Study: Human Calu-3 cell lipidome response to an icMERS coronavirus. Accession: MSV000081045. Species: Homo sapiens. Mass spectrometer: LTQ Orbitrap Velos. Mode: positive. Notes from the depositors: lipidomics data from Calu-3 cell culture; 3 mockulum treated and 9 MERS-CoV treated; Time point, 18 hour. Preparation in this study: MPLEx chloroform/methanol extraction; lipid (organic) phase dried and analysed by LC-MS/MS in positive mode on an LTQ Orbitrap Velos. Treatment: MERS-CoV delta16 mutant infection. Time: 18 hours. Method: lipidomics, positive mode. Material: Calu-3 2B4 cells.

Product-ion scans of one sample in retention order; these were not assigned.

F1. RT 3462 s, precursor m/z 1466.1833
718.6078 <40> | 719.7147 <81>
720.6858 <999> | 721.6602 <617>
722.6339 <225> | 734.6837 <147>
735.6619 <98> | 744.6274 <314>
745.6906 <440> | 746.6786 <734>
747.6785 <102> | 748.6675 <33>
758.6736 <67> | 759.7181 <88>
760.6865 <121> | 903.7455 <65>
904.7684 <34> | 927.7065 <30>
928.7150 <70> | 929.7159 <71>
1406.1854 <35> | 1407.1877 <71>

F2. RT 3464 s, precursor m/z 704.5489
184.0311 <32> | 339.3445 <165>
340.3565 <259> | 341.3470 <139>
364.3302 <707> | 365.3258 <999>
366.3000 <521> | 390.3169 <56>
391.3208 <94> | 392.3303 <61>
685.6588 <90> | 686.6833 <290>

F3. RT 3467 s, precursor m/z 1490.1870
720.7448 <67> | 744.7269 <768>
745.7587 <289> | 746.7245 <999>
758.7174 <131> | 759.7585 <41>
760.7498 <111> | 770.8170 <74>
927.7698 <88> | 929.8182 <53>
1431.2251 <54>

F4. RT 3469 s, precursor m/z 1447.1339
603.6753 <82> | 604.6484 <145>
605.6921 <75> | 702.8274 <72>
744.6613 <231> | 745.6951 <316>
746.7026 <999> | 968.0551 <30>

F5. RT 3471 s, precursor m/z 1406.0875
339.3210 <270> | 340.3929 <134>
364.2733 <475> | 365.2852 <246>
464.6611 <30> | 561.6612 <146>
562.7081 <175> | 563.6803 <51>
684.7457 <46> | 702.6170 <754>
703.6315 <999> | 704.6497 <518>
924.9957 <136> | 925.8599 <278>
926.9331 <279>

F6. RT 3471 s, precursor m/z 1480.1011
703.6129 <47> | 718.7947 <48>
719.6831 <93> | 720.6727 <999>
732.6589 <81> | 733.7772 <59>
734.7006 <273> | 735.8543 <39>
746.7775 <256> | 747.8351 <119>
748.7356 <55> | 749.7057 <34>
758.7073 <43> | 759.8124 <61>
760.6515 <642> | 761.7081 <88>
762.8474 <43> | 774.6796 <87>
778.6724 <58> | 943.6487 <86>
1421.2446 <117>

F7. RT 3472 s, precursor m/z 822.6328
183.9785 <999> | 184.9675 <107>
639.5933 <36> | 763.5929 <119>

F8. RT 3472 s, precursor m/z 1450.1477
604.8472 <33> | 607.6490 <31>
704.7684 <49> | 706.7272 <37>
720.7958 <40> | 732.8763 <46>
746.0336 <93> | 746.7813 <531>
747.7062 <999> | 748.6948 <589>
929.8287 <39> | 970.9531 <96>

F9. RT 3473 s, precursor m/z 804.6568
184.0866 <47> | 385.3044 <38>
386.3076 <105> | 387.2946 <52>
418.3300 <197> | 419.3677 <343>
420.3550 <192> | 605.6292 <999>
619.6779 <101> | 635.5779 <81>
663.6973 <31> | 745.6486 <46>
746.6962 <368> | 786.5627 <105>

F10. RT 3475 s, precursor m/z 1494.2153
746.7017 <831> | 747.6823 <999>
748.6685 <340> | 760.6824 <134>
761.6833 <169> | 762.7767 <57>
929.8441 <67> | 930.7595 <93>
931.7347 <37> | 1434.2170 <44>
1435.2990 <44>

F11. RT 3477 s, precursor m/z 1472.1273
527.3751 <230> | 606.5072 <239>
629.8198 <456> | 702.9644 <272>
723.6672 <918> | 724.7021 <365>
747.5967 <999> | 748.6676 <915>
750.9618 <656> | 771.0450 <859>
822.7584 <262> | 848.5770 <577>
849.5759 <277> | 881.7123 <396>
903.3984 <240> | 910.7593 <488>
932.6982 <419> | 958.9445 <217>
1187.9318 <375> | 1411.1356 <351>
1413.1506 <224> | 1453.9757 <894>

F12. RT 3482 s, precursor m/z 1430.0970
339.2726 <222> | 364.2527 <227>
390.2859 <427> | 462.3059 <36>
561.5691 <104> | 587.5970 <151>
684.6155 <38> | 702.5680 <694>
710.6596 <53> | 728.0246 <150>
728.6354 <999> | 950.8099 <503>

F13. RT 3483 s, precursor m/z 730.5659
184.0735 <864> | 293.3017 <45>
339.2895 <628> | 340.2929 <999>
341.2958 <587> | 390.2758 <77>
391.2809 <146> | 392.2820 <100>
712.5624 <41> | 730.5751 <55>

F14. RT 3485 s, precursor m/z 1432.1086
339.3329 <300> | 340.3284 <99>
364.2447 <320> | 365.2932 <119>
390.2686 <606> | 391.2649 <315>
561.4745 <96> | 562.7133 <89>
563.5817 <162> | 587.6468 <129>
588.6490 <134> | 589.6798 <77>
702.5403 <387> | 703.5837 <562>
704.6964 <283> | 727.8785 <81>
728.6978 <809> | 729.6302 <999>
730.6386 <534> | 950.9414 <108>
951.8657 <346> | 952.9331 <432>

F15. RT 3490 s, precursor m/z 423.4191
331.3438 <44> | 349.3472 <130>
351.3474 <42> | 369.3991 <999>

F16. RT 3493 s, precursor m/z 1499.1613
438.2338 <157> | 552.0156 <295>
629.3107 <267> | 696.1336 <315>
746.7271 <412> | 747.9518 <306>
748.8292 <243> | 749.8865 <999>
751.3931 <310> | 758.8013 <638>
762.8532 <349> | 766.4524 <490>
771.6666 <256> | 796.7347 <344>
797.6686 <337> | 875.4590 <182>
901.5809 <320> | 996.7633 <99>
1127.1084 <660> | 1235.1040 <99>
1351.9644 <228> | 1481.1299 <512>

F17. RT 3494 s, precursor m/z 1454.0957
339.2647 <45> | 361.2448 <79>
364.2090 <119> | 392.2700 <346>
561.5571 <65> | 611.5424 <108>
702.5592 <370> | 734.6311 <38>
750.6689 <38> | 751.9025 <114>
752.5953 <999> | 952.7830 <177>
974.8163 <181>

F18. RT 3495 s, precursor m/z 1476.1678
504.2920 <30> | 630.6917 <53>
706.7853 <96> | 718.8927 <116>
720.7076 <62> | 730.5615 <158>
732.7734 <771> | 744.7189 <999>
746.7913 <391> | 747.7015 <65>
758.8121 <365> | 760.7299 <119>
772.7633 <179> | 773.7272 <110>
903.7388 <48> | 912.9135 <32>
955.9036 <75> | 1415.2616 <34>
1417.2830 <100>

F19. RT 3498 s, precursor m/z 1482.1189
720.6674 <266> | 721.6825 <551>
722.7014 <163> | 730.7534 <85>
734.7767 <397> | 735.7281 <346>
736.7349 <257> | 746.8597 <471>
747.7672 <999> | 748.7268 <503>
752.7134 <108> | 761.7037 <471>
762.7793 <173> | 776.6799 <149>
918.6841 <96> | 919.7297 <96>
930.8569 <114> | 931.7931 <83>
944.8048 <84> | 945.7023 <126>
1336.2677 <85> | 1423.0323 <266>

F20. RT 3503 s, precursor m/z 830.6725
183.9898 <643> | 226.0963 <58>
384.3806 <54> | 444.3849 <143>
445.4178 <113> | 446.4594 <53>
464.5379 <59> | 470.4301 <74>
605.7915 <80> | 631.7676 <761>
645.6354 <999> | 647.6097 <53>
689.7673 <305> | 770.9976 <106>
771.7033 <746> | 772.6709 <340>
773.6083 <89> | 787.8122 <157>
788.8568 <101> | 812.7902 <174>
813.7926 <81> | 830.6697 <280>

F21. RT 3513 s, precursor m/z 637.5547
307.3054 <999> | 311.2748 <65>
313.2344 <32> | 333.3810 <35>
581.3502 <175> | 619.6245 <282>

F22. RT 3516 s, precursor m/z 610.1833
147.0656 <46> | 149.0449 <136>
221.0845 <302> | 239.0952 <89>
266.9991 <114> | 281.0514 <194>
285.0098 <212> | 299.0620 <140>
344.9768 <33> | 355.0703 <999>
400.9848 <147> | 415.0371 <99>
418.9953 <40>

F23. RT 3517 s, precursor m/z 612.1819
147.0658 <194> | 149.0450 <656>
221.0847 <814> | 222.0850 <218>
223.0810 <283> | 239.0950 <236>
266.9994 <404> | 267.9999 <186>
268.9964 <262> | 281.0514 <428>
282.0518 <185> | 283.0490 <269>
285.0100 <706> | 286.0101 <314>
287.0071 <516> | 299.0621 <290>
301.0593 <240> | 355.0705 <643>
356.0710 <449> | 357.0679 <999>
401.9854 <168> | 402.9834 <464>

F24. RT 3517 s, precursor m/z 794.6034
146.9819 <88> | 184.0734 <999>
589.5554 <112> | 611.5381 <74>
735.5299 <320> | 794.6044 <100>

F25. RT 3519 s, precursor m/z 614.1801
149.0451 <178> | 151.0416 <88>
221.0846 <242> | 222.0846 <109>
223.0808 <272> | 268.9949 <90>
281.0512 <97> | 282.0517 <77>
283.0483 <190> | 285.0094 <110>
287.0065 <202> | 301.0596 <127>
355.0703 <186> | 356.0708 <281>
357.0679 <999> | 358.0682 <461>
359.0657 <616> | 402.9825 <116>
403.9827 <85> | 404.9803 <161>
417.0352 <78> | 419.0337 <91>

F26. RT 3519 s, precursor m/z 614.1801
221.1494 <31> | 223.0826 <40>
269.2021 <39> | 283.0942 <49>
355.1498 <183> | 356.1550 <279>
357.1236 <999> | 358.1290 <448>
359.1263 <670> | 373.1997 <52>
375.1706 <50> | 581.1970 <113>
597.2274 <79>

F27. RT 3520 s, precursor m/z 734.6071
184.0290 <999> | 294.3490 <132>

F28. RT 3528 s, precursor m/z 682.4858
185.0562 <118> | 215.2328 <159>
264.2141 <180> | 283.2899 <166>
311.3468 <248> | 358.1209 <117>
437.2784 <192> | 441.5085 <419>
502.5281 <422> | 538.6514 <130>
550.6595 <158> | 558.2092 <536>
562.6517 <286> | 584.6240 <150>
585.7676 <146> | 625.7493 <135>
640.4091 <108> | 647.7001 <143>
664.5837 <850> | 665.6212 <999>
666.6389 <178> | 673.6201 <124>

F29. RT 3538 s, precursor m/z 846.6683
184.0274 <50> | 661.6918 <244>
705.6716 <999> | 786.6602 <38>
787.6630 <254> | 788.7041 <245>

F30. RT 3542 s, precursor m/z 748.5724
183.9924 <270> | 185.0101 <62>
605.6294 <92> | 606.6747 <139>
607.6260 <999>

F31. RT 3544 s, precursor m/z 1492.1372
605.6957 <345> | 606.6366 <619>
607.6760 <366> | 706.6498 <111>
720.6626 <70> | 721.8005 <42>
734.8047 <71> | 746.6055 <838>
747.6479 <999> | 748.6517 <707>
760.6918 <91> | 761.7421 <199>
762.7758 <85> | 772.7845 <37>
773.7405 <73> | 774.8295 <95>
776.7654 <38> | 788.7437 <186>
929.7400 <76> | 930.6874 <34>
931.8182 <40> | 1435.1510 <72>

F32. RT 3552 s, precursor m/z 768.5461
120.9662 <478> | 145.9979 <39>
146.9820 <218> | 164.0085 <887>
184.0736 <405> | 250.2532 <43>
265.2529 <47> | 341.3056 <32>
441.2383 <85> | 443.2534 <38>
461.2651 <37> | 563.5406 <211>
585.5234 <95> | 605.5512 <933>
627.5326 <999> | 645.5436 <40>
709.5156 <387> | 725.5097 <203>

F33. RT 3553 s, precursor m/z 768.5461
163.9656 <39> | 184.0199 <34>
406.3920 <31> | 407.3874 <43>
588.6672 <39> | 627.6350 <540>
645.6732 <63> | 708.8095 <71>
709.6284 <870> | 725.5793 <999>

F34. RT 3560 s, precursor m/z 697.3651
323.3461 <999> | 340.0291 <262>
678.8445 <32> | 679.7665 <191>
680.3958 <638>

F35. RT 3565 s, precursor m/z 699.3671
166.8614 <33> | 281.3070 <69>
305.3399 <146> | 323.3777 <999>
324.3608 <425> | 326.0468 <33>
340.1272 <145> | 341.1176 <129>
342.0763 <263> | 679.5838 <42>
680.7573 <79> | 681.9333 <626>
682.5468 <965>

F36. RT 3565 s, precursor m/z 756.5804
95.0853 <45> | 146.9818 <81>
184.0735 <153> | 295.3188 <38>
363.2899 <544> | 364.2927 <999>
365.2958 <615> | 391.3205 <44>
392.2932 <123> | 393.2962 <169>
394.2990 <92> | 551.5428 <88>
615.5715 <52> | 697.5154 <291>
756.5897 <91>

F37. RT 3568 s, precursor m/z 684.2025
146.9820 <42> | 147.0658 <125>
149.0450 <412> | 167.0554 <49>
207.0327 <130> | 221.0845 <465>
223.0640 <70> | 225.0432 <354>
239.0952 <132> | 266.2845 <208>
266.9992 <148> | 281.0512 <218>
285.0099 <313> | 299.0620 <148>
324.9870 <97> | 341.0178 <999>
355.0703 <352> | 359.0288 <721>
400.9848 <190> | 418.9948 <59>
429.0879 <67> | 475.0030 <36>

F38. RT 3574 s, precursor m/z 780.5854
360.2822 <34> | 363.3033 <88>
387.2953 <165> | 388.3351 <271>
389.3137 <157> | 390.2873 <197>
391.3670 <81> | 392.3287 <655>
393.3246 <818> | 394.3148 <362>
418.3372 <352> | 420.3665 <110>
421.3445 <162> | 422.3419 <78>
497.4335 <41> | 639.6119 <999>
721.5490 <492> | 761.6086 <81>
762.6407 <317>

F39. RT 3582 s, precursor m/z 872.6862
184.0919 <38> | 309.3130 <198>
311.3600 <30> | 464.5274 <79>
490.5041 <31> | 661.6439 <43>
687.0963 <70> | 687.7504 <999>
731.6937 <158> | 771.7695 <35>
790.7172 <59> | 812.8436 <87>
813.7814 <141> | 814.7194 <354>
854.7159 <103> | 855.6861 <46>

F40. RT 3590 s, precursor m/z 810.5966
146.9819 <999> | 184.0735 <386>
467.2540 <56> | 605.5511 <553>
627.5323 <873> | 751.5245 <300>
810.6036 <100>

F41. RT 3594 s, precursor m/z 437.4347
347.4258 <33> | 363.3365 <142>
365.4395 <51> | 383.4015 <999>
419.3670 <60>

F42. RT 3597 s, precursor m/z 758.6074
184.0227 <999> | 281.0288 <109>
429.1353 <73> | 503.1570 <122>
504.3995 <72> | 617.6869 <129>
698.6458 <53> | 699.7103 <43>

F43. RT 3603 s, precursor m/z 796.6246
183.9731 <682> | 654.8246 <46>
655.6505 <999> | 736.6093 <305>
737.5914 <181>

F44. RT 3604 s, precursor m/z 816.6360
184.0210 <999> | 184.9966 <287>
186.0290 <85> | 631.6520 <363>
693.5477 <45> | 757.6208 <198>
773.6024 <63>

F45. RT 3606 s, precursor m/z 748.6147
183.9583 <999> | 184.9544 <242>
185.9899 <70> | 364.2516 <88>
385.3836 <36> | 605.6542 <45>
606.7397 <68> | 607.6238 <491>
730.6906 <35>

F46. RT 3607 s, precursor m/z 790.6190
146.9819 <90> | 184.0734 <999>
185.0770 <189> | 186.0777 <149>
668.5956 <59> | 733.5139 <71>

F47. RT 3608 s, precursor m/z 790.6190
183.9879 <181> | 184.9656 <59>
185.9836 <38> | 361.2758 <48>
387.2854 <372> | 406.2997 <999>
432.3386 <289> | 605.6031 <53>
606.6398 <76> | 607.6171 <382>
651.6045 <98> | 733.5768 <152>
774.6569 <176>

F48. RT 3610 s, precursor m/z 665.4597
497.2720 <37> | 552.3321 <279>
553.3353 <573> | 608.3943 <276>
609.3976 <999>

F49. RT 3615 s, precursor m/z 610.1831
147.0656 <38> | 149.0449 <142>
221.0845 <308> | 239.0954 <96>
266.9991 <110> | 281.0513 <194>
285.0098 <212> | 299.0621 <130>
344.9771 <31> | 355.0703 <999>
400.9849 <147> | 415.0373 <94>
418.9953 <45> | 552.3322 <41>
553.3355 <210> | 554.3380 <42>

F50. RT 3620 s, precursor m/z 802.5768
184.0033 <121> | 414.3364 <87>
509.3381 <36> | 661.6859 <122>
679.6905 <86> | 759.6508 <999>

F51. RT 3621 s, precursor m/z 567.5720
282.3487 <897> | 283.3203 <228>
300.3690 <232> | 310.3874 <999>
311.3483 <257> | 327.3916 <211>
328.3865 <298> | 329.3845 <41>
548.6521 <276> | 549.6431 <68>

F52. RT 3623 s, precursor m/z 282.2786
137.1364 <18> | 149.1137 <20>
163.1276 <23> | 184.1403 <18>
198.1661 <25> | 226.2178 <21>
247.2344 <337> | 265.2612 <582>
282.2761 <999>

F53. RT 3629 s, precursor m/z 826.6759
120.9661 <93> | 164.0081 <102>
184.0734 <999> | 185.0771 <130>
186.0788 <31> | 222.0138 <105>
335.3311 <36> | 487.2220 <81>
605.5484 <46> | 627.5361 <52>
643.5825 <37> | 685.5516 <181>
703.5615 <30> | 783.5287 <190>

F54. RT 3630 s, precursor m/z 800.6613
183.9615 <999> | 184.9479 <192>
185.9669 <39> | 659.6250 <173>
757.5418 <94> | 782.7588 <53>

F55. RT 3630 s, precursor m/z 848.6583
124.9998 <7> | 184.0735 <226>
848.6591 <999>

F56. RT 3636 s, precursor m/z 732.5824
95.0854 <48> | 97.1010 <41>
109.1012 <40> | 135.1171 <40>
184.0737 <999> | 266.2846 <41>
267.2883 <45> | 294.3144 <42>
295.3190 <55> | 339.2898 <437>
340.2932 <697> | 341.2963 <404>
364.2617 <75> | 365.2652 <95>
366.2674 <56> | 367.3214 <338>
368.3247 <654> | 369.3275 <441>
392.2923 <67> | 393.2962 <106>
394.2993 <62>

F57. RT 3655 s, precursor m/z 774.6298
124.9999 <30> | 184.0735 <999>
185.0770 <169> | 186.0777 <51>

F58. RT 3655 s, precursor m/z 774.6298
184.0183 <999> | 185.0038 <193>
185.9994 <40> | 505.4657 <46>
731.6503 <38>

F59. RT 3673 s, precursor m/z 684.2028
147.0659 <78> | 149.0450 <244>
207.0328 <82> | 221.0847 <437>
223.0641 <62> | 225.0433 <254>
239.0954 <125> | 266.9995 <76>
281.0515 <179> | 285.0099 <157>
299.0623 <115> | 341.0181 <999>
355.0706 <652> | 359.0290 <694>
400.9851 <145> | 415.0377 <31>
418.9961 <44> | 429.0891 <367>
475.0036 <72>

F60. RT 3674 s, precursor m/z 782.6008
361.2744 <138> | 362.2917 <197>
363.2965 <88> | 390.2923 <109>
392.3174 <37> | 393.3328 <75>
420.3601 <669> | 421.3453 <999>
422.3385 <468> | 599.5473 <54>
641.6441 <313> | 723.5610 <466>
763.6253 <123> | 764.6481 <256>

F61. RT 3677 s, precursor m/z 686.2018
149.0449 <470> | 221.0845 <666>
222.0855 <174> | 223.0799 <217>
225.0432 <390> | 239.0951 <195>
281.0512 <219> | 285.0099 <224>
287.0071 <152> | 341.0179 <982>
342.0180 <549> | 343.0157 <999>
355.0704 <576> | 356.0710 <305>
357.0678 <672> | 359.0289 <681>
360.0293 <402> | 361.0263 <683>
402.9830 <187> | 429.0888 <255>
430.0887 <184> | 431.0875 <532>

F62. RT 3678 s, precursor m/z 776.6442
184.0367 <999> | 185.0051 <230>
186.0198 <59> | 652.7271 <499>

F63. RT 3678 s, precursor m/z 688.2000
149.0450 <415> | 221.0844 <400>
222.0849 <196> | 223.0807 <400>
225.0437 <245> | 227.0396 <198>
341.0185 <326> | 342.0177 <321>
343.0159 <999> | 344.0159 <387>
345.0135 <401> | 356.0710 <230>
357.0685 <650> | 358.0681 <311>
359.0354 <275> | 359.0562 <274>
360.0291 <280> | 361.0263 <742>
362.0265 <264> | 363.0241 <324>
431.0871 <357> | 433.0862 <244>
